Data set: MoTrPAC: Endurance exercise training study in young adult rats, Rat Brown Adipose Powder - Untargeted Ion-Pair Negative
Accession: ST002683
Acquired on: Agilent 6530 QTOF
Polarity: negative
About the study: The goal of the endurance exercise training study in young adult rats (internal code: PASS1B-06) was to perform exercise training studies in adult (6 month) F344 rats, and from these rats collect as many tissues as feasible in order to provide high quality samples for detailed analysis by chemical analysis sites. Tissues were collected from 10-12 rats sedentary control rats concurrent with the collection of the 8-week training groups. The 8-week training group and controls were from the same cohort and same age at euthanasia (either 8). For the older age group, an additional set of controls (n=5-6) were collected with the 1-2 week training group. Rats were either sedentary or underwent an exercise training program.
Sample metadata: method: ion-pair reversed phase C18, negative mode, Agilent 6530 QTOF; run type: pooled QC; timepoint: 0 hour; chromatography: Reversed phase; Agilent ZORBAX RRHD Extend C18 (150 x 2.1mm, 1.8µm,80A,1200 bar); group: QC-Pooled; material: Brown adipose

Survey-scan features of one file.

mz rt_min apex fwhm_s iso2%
362.292 0.25 2.6e3 6 -
119.036 0.37 4.1e3 6 -
574.947 0.47 3.7e3 15 -
536.915 0.51 2.5e3 13 -
658.932 0.53 2.4e3 39 -
492.946 0.55 3.2e3 44 -
358.966 0.56 2.4e3 37 -
368.918 0.63 2.9e3 30 -
347.012 0.63 2.6e3 29 -
464.986 0.71 2.2e3 47 -
574.952 0.73 3.1e3 30 -
634.885 0.73 2.5e3 19 -
452.918 0.75 2.5e3 32 -
368.153 0.81 2.3e3 14 -
562.984 0.85 2.5e3 18 -
536.917 0.90 2.3e3 28 -
522.971 0.91 3.0e3 43 -
638.971 0.91 2.4e3 23 -
1037.931 0.91 2.4e3 28 -
258.991 0.91 2.2e3 30 -
116.928 0.93 1.2e4 19 -
600.953 0.95 3.0e3 44 -
158.939 0.96 2.9e3 28 -
1032.976 1.01 5.4e3 7 -
1132.931 1.06 5.1e3 5 -
1105.945 1.10 4.3e3 5 -
781.973 1.11 1.0e4 4 -
715.941 1.11 9.2e3 4 -
700.965 1.11 8.7e3 4 -
1043.969 1.11 6.4e3 4 -
648.905 1.11 6.1e3 4 -
926.876 1.11 5.5e3 4 -
1187.931 1.11 4.7e3 7 -
977.051 1.13 9.7e3 6 -
961.071 1.13 6.6e3 6 -
1141.060 1.13 5.2e3 6 -
1178.960 1.13 2.9e3 6 -
116.928 1.20 4.3e3 4 -
1107.641 1.21 3.4e3 5 -
361.138 1.23 8.9e3 3 -
